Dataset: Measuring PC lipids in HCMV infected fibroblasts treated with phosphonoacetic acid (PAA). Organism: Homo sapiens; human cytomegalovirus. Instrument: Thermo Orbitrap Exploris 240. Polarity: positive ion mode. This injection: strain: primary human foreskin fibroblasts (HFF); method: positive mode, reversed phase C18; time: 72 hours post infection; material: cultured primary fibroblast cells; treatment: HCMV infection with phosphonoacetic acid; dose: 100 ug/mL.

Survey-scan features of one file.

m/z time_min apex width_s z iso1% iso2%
639.659 7.26 2.9e5 10 - - -
728.603 7.28 7.0e5 4 - - -
854.568 7.28 5.1e5 7 - - -
760.221 7.28 3.5e5 9 - - -
802.536 7.29 7.6e5 4 - - -
891.679 7.29 6.8e5 8 - - -
1128.738 7.29 5.2e5 7 - - -
828.515 7.29 5.1e5 11 - - -
750.585 7.29 4.4e5 5 - - -
212.201 7.29 4.3e5 16 - - -
280.162 7.29 3.4e5 8 - - -
1567.152 7.31 6.5e5 6 - - -
1505.137 7.31 6.3e5 7 - - -
1106.757 7.31 6.3e5 5 - - -
684.203 7.31 5.8e5 10 - - -
430.243 7.31 4.7e5 12 - - -
714.543 7.32 7.8e5 14 - - -
361.274 7.32 5.7e5 10 - - -
904.527 7.32 4.5e5 8 - - -
852.620 7.32 2.7e5 4 - - -
817.578 7.34 7.7e5 11 - - -
701.531 7.37 7.7e5 9 - - -
828.620 7.37 7.2e5 9 - - -
858.600 7.37 6.5e5 10 - - -
558.473 7.37 6.4e5 9 - - -
862.556 7.37 5.6e5 10 - - -
685.204 7.37 4.2e5 9 - - -
934.638 7.39 6.9e5 8 - - -
820.584 7.40 7.9e5 18 1 54 -
762.482 7.40 6.3e5 5 - - -
825.648 7.40 5.5e5 5 - - -
528.308 7.42 7.4e5 6 - - -
371.315 7.42 5.1e5 5 - - -
811.632 7.42 4.5e5 4 - - -
1506.085 7.43 6.8e5 6 - - -
1333.834 7.45 6.0e5 4 - - -
844.642 7.47 5.8e5 9 - - -
452.364 7.48 5.7e5 22 - - -
466.380 7.50 5.0e5 16 - - -
707.577 7.53 6.8e5 8 - - -
821.645 7.56 8.0e5 8 - - -
257.267 7.58 7.6e5 30 - - -
919.546 7.61 6.1e5 14 - - -
838.559 7.64 5.4e5 12 - - -
676.527 7.66 8.0e5 6 - - -
285.298 7.66 5.5e5 10 - - -
887.721 7.67 5.2e5 9 - - -
707.542 7.69 5.8e5 8 - - -
684.203 7.72 5.4e5 11 - - -
848.556 7.72 4.7e5 9 - - -
820.585 7.74 6.7e5 17 1 72 -
1462.122 7.74 5.5e5 6 - - -
202.180 7.74 2.1e5 8 - - -
1172.744 7.75 7.0e5 6 1 98 -
526.293 7.75 4.9e5 5 - - -
803.664 7.77 5.0e5 6 - - -
1538.148 7.77 4.7e5 6 - - -
893.560 7.77 3.9e5 6 - - -
743.577 7.78 4.3e5 21 - - -
796.524 7.80 4.9e5 8 - - -
742.536 7.80 2.8e5 5 - - -
845.610 7.82 4.4e5 13 - - -
829.678 7.82 2.6e5 6 - - -
782.650 7.83 7.3e5 5 - - -
772.524 7.83 3.4e5 5 - - -
216.196 7.83 1.9e5 5 - - -
586.504 7.86 7.4e5 6 - - -
781.620 7.86 3.1e5 10 - - -
495.414 7.86 2.4e5 10 - - -
833.241 7.86 2.3e5 16 - - -
226.216 7.86 2.2e5 7 - - -
968.701 7.88 6.8e5 5 - - -
853.680 7.88 4.2e5 5 - - -
1554.134 7.88 2.8e5 7 - - -
656.582 7.88 2.7e5 6 - - -
1548.129 7.88 2.3e5 6 - - -
848.616 7.88 2.1e5 11 - - -
274.274 7.88 1.4e5 5 - - -
871.690 7.89 7.6e5 7 - - -
653.655 7.89 7.5e5 4 - - -
1522.114 7.89 6.7e5 6 1 103 -
759.607 7.89 5.5e5 16 - - -
819.659 7.89 4.8e5 5 - - -
808.526 7.89 4.6e5 8 - - -
814.533 7.89 3.3e5 9 - - -
805.643 7.91 8.2e5 5 - - -
822.658 7.91 5.3e5 6 - - -
1122.788 7.91 4.8e5 4 - - -
1532.162 7.91 4.2e5 5 - - -
802.574 7.91 4.1e5 10 - - -
1566.143 7.93 3.9e5 6 - - -
558.509 7.94 7.3e5 5 - - -
1031.807 7.94 5.7e5 4 - - -
1543.148 7.94 5.3e5 6 - - -
600.556 7.94 4.1e5 5 - - -
578.441 7.94 3.8e5 20 - - -
1557.167 7.94 3.4e5 10 1 117 -
832.241 7.94 2.9e5 15 - - -
596.609 7.94 2.2e5 6 - - -
642.603 7.96 4.9e5 4 - - -
